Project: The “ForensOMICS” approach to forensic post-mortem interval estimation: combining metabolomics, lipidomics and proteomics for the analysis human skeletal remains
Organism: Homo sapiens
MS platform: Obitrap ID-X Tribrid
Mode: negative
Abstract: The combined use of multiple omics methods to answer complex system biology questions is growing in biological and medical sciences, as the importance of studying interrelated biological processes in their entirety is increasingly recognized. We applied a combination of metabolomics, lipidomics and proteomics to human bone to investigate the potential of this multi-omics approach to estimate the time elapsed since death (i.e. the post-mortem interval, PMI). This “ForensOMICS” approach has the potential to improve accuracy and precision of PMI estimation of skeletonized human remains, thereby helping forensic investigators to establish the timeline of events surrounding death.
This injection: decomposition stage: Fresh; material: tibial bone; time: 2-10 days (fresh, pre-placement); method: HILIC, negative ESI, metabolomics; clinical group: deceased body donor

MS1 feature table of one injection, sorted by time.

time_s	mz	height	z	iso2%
130	579.388	1.7e5	1	-
130	373.043	1.6e5	1	-
130	515.356	6.3e4	-	-
130	369.263	5.4e4	-	-
130	595.383	5.2e4	-	-
130	625.393	4.0e4	-	-
130	352.284	3.9e4	-	-
130	529.372	1.8e5	-	-
130	665.006	1.7e5	1	-
130	711.466	1.6e5	1	-
130	553.372	1.6e5	1	-
130	571.382	1.2e5	-	-
130	616.985	1.2e5	-	-
130	415.316	1.0e5	1	-
130	585.398	1.0e5	1	-
130	662.990	9.0e4	-	-
130	588.328	6.4e4	1	-
130	391.224	6.3e4	-	-
130	649.011	4.5e4	-	-
131	459.292	1.4e5	1	-
131	538.313	1.2e5	1	-
131	597.398	1.1e5	-	-
131	659.115	6.5e4	-	-
131	613.393	6.4e4	1	-
131	665.423	4.4e4	-	-
132	447.310	9.7e4	1	-
132	745.507	9.2e4	1	-
132	721.451	6.8e4	-	-
133	541.372	2.3e5	1	-
133	465.320	9.2e4	1	-
133	421.046	5.9e4	-	-
133	395.242	5.0e4	-	-
133	598.400	5.0e4	-	-
133	694.458	4.8e4	-	-
133	735.467	4.3e4	-	-
133	737.445	4.0e4	-	-
133	760.486	4.0e4	-	-
134	567.388	2.4e5	1	-
134	752.499	6.9e4	-	-
134	599.413	5.5e4	-	-
134	511.362	5.3e4	1	-
134	769.507	4.8e4	-	-
134	394.294	1.3e5	1	-
134	375.165	7.8e4	-	-
134	587.377	5.3e4	1	-
134	747.467	4.5e4	-	-
135	715.003	1.2e5	1	-
135	839.548	5.2e4	-	-
135	717.468	4.8e4	-	-
135	843.488	4.2e4	1	-
135	429.284	1.3e5	-	-
135	730.997	1.1e5	1	-
135	407.241	5.7e4	-	-
135	666.982	4.4e4	-	-
136	483.330	1.3e5	1	-
136	751.497	1.3e5	-	-
136	543.388	1.0e5	1	-
136	744.492	9.5e4	-	-
136	495.330	6.8e4	-	-
136	627.408	5.4e4	-	-
136	402.299	4.9e4	-	-
137	599.318	1.5e5	1	-
137	455.299	1.5e5	1	-
137	556.391	1.2e5	-	-
137	411.309	7.4e4	-	-
137	357.299	7.2e4	-	-
137	653.424	5.9e4	-	-
137	853.562	5.1e4	1	-
137	526.313	4.4e4	-	-
137	569.403	2.0e5	1	-
137	641.425	1.3e5	1	-
137	428.315	1.2e5	1	-
137	445.258	1.0e5	-	-
137	865.563	6.3e4	-	-
137	765.512	5.3e4	1	-
137	509.332	5.1e4	-	-
137	773.375	4.5e4	1	-
137	1037.710	4.1e4	-	-
138	849.569	1.2e5	-	-
138	693.455	9.9e4	-	-
138	870.598	6.3e4	-	-
138	895.573	5.4e4	1	-
138	380.315	4.4e4	-	-
138	880.582	4.3e4	-	-
138	753.476	4.1e4	-	-
138	667.440	1.4e5	1	-
138	881.595	1.2e5	1	-
138	437.325	1.1e5	1	-
138	508.303	1.1e5	1	-
138	907.611	9.4e4	1	-
138	897.627	9.2e4	1	-
138	841.563	7.6e4	-	-
138	740.499	6.2e4	-	-
138	841.473	5.3e4	-	-
138	659.563	5.3e4	1	-
138	923.606	4.7e4	-	-
138	714.482	4.6e4	-	-
138	730.328	4.6e4	1	-
138	729.461	4.5e4	-	-
138	755.491	4.4e4	-	-
138	777.513	4.3e4	1	-
139	443.299	2.2e5	1	-
139	865.601	2.0e5	1	-
139	891.616	1.4e5	1	-
139	871.610	1.1e5	1	-
139	631.531	9.0e4	-	-
139	855.579	6.8e4	1	-
139	835.553	4.8e4	-	-
139	885.586	4.2e4	-	-
139	522.318	4.1e4	-	-
139	491.248	4.0e4	-	-
139	484.308	4.6e4	-	-
140	455.264	5.0e4	-	-
140	857.594	4.8e4	1	-
141	507.119	9.5e4	1	-
141	632.535	4.3e4	-	-
141	898.591	4.3e4	-	-
141	842.605	8.5e4	-	-
141	368.315	5.3e4	-	-
141	353.304	4.6e4	-	-
142	739.497	1.0e5	-	-
142	783.522	4.7e4	-	-
142	391.250	2.0e5	1	-
142	883.611	1.3e5	1	-
142	361.273	6.4e4	-	-
142	455.336	4.4e4	-	-
142	896.614	4.0e4	-	-
143	467.336	1.8e5	1	-
143	841.601	1.6e5	-	-
143	457.315	1.0e5	1	-
143	869.595	1.0e5	-	-
143	909.627	9.7e4	1	-
143	441.320	9.1e4	-	-
143	733.487	7.2e4	1	-
143	899.605	6.2e4	1	-
143	769.412	5.1e4	-	-
143	660.279	4.9e4	-	-
143	1049.003	4.4e4	-	-
144	721.487	1.4e5	1	-
144	653.403	1.2e5	1	-
144	480.307	1.1e5	-	-
144	394.331	9.6e4	1	-
144	559.344	8.6e4	-	-
144	691.438	7.1e4	1	-
144	540.280	6.5e4	-	-
144	768.529	5.4e4	-	-
144	911.641	4.5e4	1	-
144	657.136	4.1e4	-	-
144	655.418	1.7e5	-	-
144	839.584	1.0e5	-	-
144	670.286	6.3e4	-	-
144	895.611	6.1e4	-	-
144	733.134	5.6e4	-	-
144	861.569	4.6e4	-	-
144	447.090	4.3e4	-	-
145	447.062	1.9e5	1	26
145	530.300	7.1e4	-	-
145	812.277	7.1e4	1	-
145	738.273	4.6e4	-	-
145	921.589	4.3e4	-	-
145	880.264	4.2e4	-	-
145	1103.647	4.1e4	-	-
145	795.522	4.1e4	-	-
145	879.616	2.1e5	1	-
145	744.290	1.8e5	1	-
145	691.396	1.1e5	1	-
145	592.291	8.0e4	1	-
145	1035.659	7.5e4	-	-
145	718.415	6.4e4	-	-
146	421.297	1.0e5	-	-
146	741.512	9.8e4	-	-
146	767.528	7.9e4	-	-
146	656.421	6.7e4	1	-
146	379.320	6.3e4	-	-
146	625.305	4.9e4	-	-
146	583.382	4.6e4	-	-
146	481.311	4.6e4	-	-
146	809.538	4.6e4	-	-
146	598.287	4.5e4	-	-
146	682.259	4.5e4	-	-
146	632.443	4.4e4	-	-
146	925.621	4.3e4	-	-
147	419.255	1.3e5	-	-
147	855.615	1.1e5	1	-
147	452.276	1.1e5	-	-
147	443.347	5.6e4	-	-
147	1005.684	4.4e4	-	-
147	493.068	1.2e5	1	-
147	770.306	5.2e4	-	-
148	867.616	2.4e5	1	-
148	471.331	2.4e5	1	-
148	635.505	1.9e5	1	-
148	749.591	9.5e4	1	-
148	717.456	5.4e4	-	-
148	707.544	5.3e4	1	-
148	634.331	2.2e5	1	-
148	783.559	1.5e5	1	-
148	702.318	9.4e4	1	-
148	631.440	8.2e4	-	-
148	505.209	6.6e4	-	-
148	747.504	5.0e4	-	-
148	602.368	4.8e4	-	-
148	403.156	4.4e4	-	-
148	799.553	4.4e4	-	-
149	478.292	1.0e5	1	-
149	881.631	9.7e4	1	-
149	824.556	5.8e4	-	-
149	371.219	4.6e4	-	-
149	557.404	4.6e4	-	-
149	668.473	1.1e5	-	-
149	488.282	8.0e4	1	-
149	422.326	7.4e4	-	-
149	439.305	4.8e4	-	-
150	893.632	1.8e5	1	-
150	755.528	1.2e5	1	-
150	625.429	1.0e5	-	-
150	771.523	4.5e4	-	-
150	585.489	4.1e4	-	-
151	697.484	2.4e5	1	-
151	353.141	1.6e5	1	-
151	657.455	1.1e5	-	-
151	797.538	5.6e4	1	-
151	592.360	4.0e4	-	-
151	810.578	2.3e5	-	-
151	413.325	1.8e5	1	-
151	651.445	1.6e5	-	-
151	723.502	1.2e5	1	-
151	694.488	1.0e5	-	-
151	537.377	8.6e4	1	-
151	897.589	6.1e4	-	-
151	406.269	5.7e4	-	-
151	754.514	4.7e4	-	-
151	553.333	4.3e4	-	-
151	913.584	4.2e4	-	-
151	839.458	4.1e4	-	-
152	781.544	1.5e5	-	-
153	387.285	1.0e5	-	-
153	530.370	9.3e4	-	-
153	671.432	4.6e4	-	-
153	625.393	4.0e4	-	-
154	433.330	1.2e5	1	-
154	782.547	8.9e4	-	-
154	753.512	7.8e4	-	-
154	623.414	6.8e4	1	-
154	935.604	4.5e4	-	-
154	547.339	4.2e4	-	-
154	574.357	3.9e4	-	-
154	823.554	1.1e5	-	-
154	742.473	1.0e5	-	-
154	525.339	9.3e4	-	-
154	613.429	7.8e4	-	-
154	559.471	7.2e4	-	-
154	736.505	6.4e4	-	-
154	579.349	5.8e4	-	-
154	740.459	5.2e4	-	-
154	406.344	5.1e4	-	-
154	812.557	5.0e4	-	-
154	785.538	4.9e4	1	-
154	763.498	4.8e4	-	-
154	653.425	4.7e4	-	-
154	583.213	4.4e4	-	-
154	629.424	4.3e4	-	-
154	433.362	4.3e4	-	-
154	764.576	4.2e4	-	-
154	680.443	4.2e4	-	-
155	379.156	2.1e5	1	-
155	611.505	9.9e4	1	-
155	535.339	7.3e4	-	-
155	464.282	6.8e4	-	-
155	381.335	6.1e4	-	-
155	831.636	5.8e4	1	-
155	557.367	5.4e4	-	-
155	771.559	4.3e4	-	-
155	771.615	4.0e4	-	-
155	552.395	3.9e4	-	-
156	562.357	8.2e4	1	-
156	550.349	5.1e4	1	-
156	831.559	1.0e5	-	-
156	561.354	8.8e4	-	-
156	769.544	8.4e4	-	-
156	679.440	7.8e4	-	-
156	710.428	7.7e4	1	-
156	578.380	7.3e4	-	-
156	368.279	5.9e4	-	-
156	643.440	5.8e4	-	-
156	355.284	5.7e4	-	-
156	743.477	4.4e4	-	-
156	581.366	4.3e4	-	-
156	586.357	4.1e4	-	-
157	707.471	2.3e5	-	-
157	593.365	2.3e5	1	-
157	627.445	2.1e5	1	-
157	735.502	1.1e5	-	-
157	551.393	1.0e5	-	-
157	353.181	9.4e4	-	-
157	594.336	9.4e4	1	-
157	588.373	8.5e4	1	-
157	611.414	7.2e4	1	-
157	823.463	6.4e4	1	-
157	811.554	5.7e4	-	-
157	761.518	5.1e4	-	-
157	662.324	4.4e4	-	-
157	678.464	4.1e4	-	-
157	583.419	4.0e4	-	-
158	661.352	9.7e4	-	-
158	981.683	7.0e4	1	-
158	362.245	6.6e4	-	-
158	389.264	5.9e4	-	-
158	419.351	5.9e4	-	-
158	857.651	5.3e4	1	-
158	806.546	5.1e4	-	-
158	571.109	4.8e4	-	-
158	717.455	4.0e4	-	-
158	552.461	3.9e4	-	-
158	416.299	4.9e4	-	-
158	366.086	4.3e4	-	-
158	639.370	4.2e4	-	-
159	471.331	1.6e5	1	-
159	620.351	7.9e4	-	-
159	386.289	7.6e4	-	-
159	733.486	7.3e4	1	-
159	637.429	6.6e4	-	-
159	1008.704	4.5e4	-	-
159	395.314	4.0e4	-	-
159	485.067	4.0e4	-	-
159	462.297	8.0e4	-	-
160	783.559	1.4e5	-	-
160	654.464	7.9e4	-	-
160	741.512	4.9e4	1	-
160	688.339	4.5e4	-	-
160	821.449	4.3e4	-	-
160	588.895	4.0e4	-	-
160	905.657	3.9e4	-	-
161	845.575	9.2e4	-	-
161	625.429	1.4e5	1	-
162	545.331	4.1e4	-	-
163	539.393	1.1e5	1	-
164	652.448	6.3e4	-	-
164	772.374	8.5e4	1	30
164	726.385	4.4e4	-	-
165	730.327	5.2e4	1	-
165	473.304	4.9e4	-	-
165	1009.716	4.5e4	-	-
165	814.573	4.2e4	-	-
165	573.361	4.2e4	-	-
165	874.609	4.0e4	-	-
165	571.345	7.2e4	-	-
165	374.326	4.7e4	-	-
165	1049.671	4.1e4	-	-
167	813.569	9.0e4	-	-
167	536.197	7.8e4	-	-
167	521.081	6.8e4	-	-
167	369.083	6.2e4	-	-
167	799.466	6.0e4	-	-
167	766.305	5.8e4	-	-
167	403.321	5.7e4	-	-
167	374.289	5.5e4	-	-
167	844.584	5.3e4	-	-
167	367.085	4.9e4	-	-
167	559.362	4.2e4	-	-
167	897.585	4.1e4	-	-
168	795.559	2.1e5	1	-
168	708.474	1.2e5	-	-
168	840.308	9.8e4	-	-
168	837.569	9.5e4	-	-
168	402.284	9.4e4	-	-
168	558.331	9.3e4	-	-
168	1091.720	8.7e4	1	-
168	881.631	8.0e4	-	-
168	698.317	7.5e4	-	-
168	383.315	7.5e4	-	-
168	782.547	7.3e4	-	-
168	840.587	6.9e4	-	-
168	438.287	6.8e4	-	-
168	688.310	6.3e4	-	-
168	908.296	6.2e4	-	-
168	494.150	6.1e4	-	-
168	626.318	6.0e4	-	-
168	705.455	5.9e4	-	-
168	661.401	5.7e4	-	-
168	562.382	5.5e4	-	-
168	872.596	5.5e4	-	-
168	467.336	5.4e4	-	-
168	591.461	5.3e4	-	-
168	895.610	5.2e4	-	-
168	834.291	4.6e4	-	-
168	452.311	4.6e4	-	-
168	804.568	4.5e4	-	-
168	754.550	4.0e4	-	-
168	772.321	1.7e5	1	-
168	475.341	1.3e5	1	-
168	599.377	1.0e5	-	-
168	600.374	1.0e5	-	-
168	769.544	9.1e4	-	-
168	620.323	7.8e4	-	-
168	383.290	7.8e4	-	-
168	392.255	7.0e4	-	-
168	710.291	5.5e4	-	-
168	794.546	4.1e4	-	-
169	821.612	2.1e5	1	-
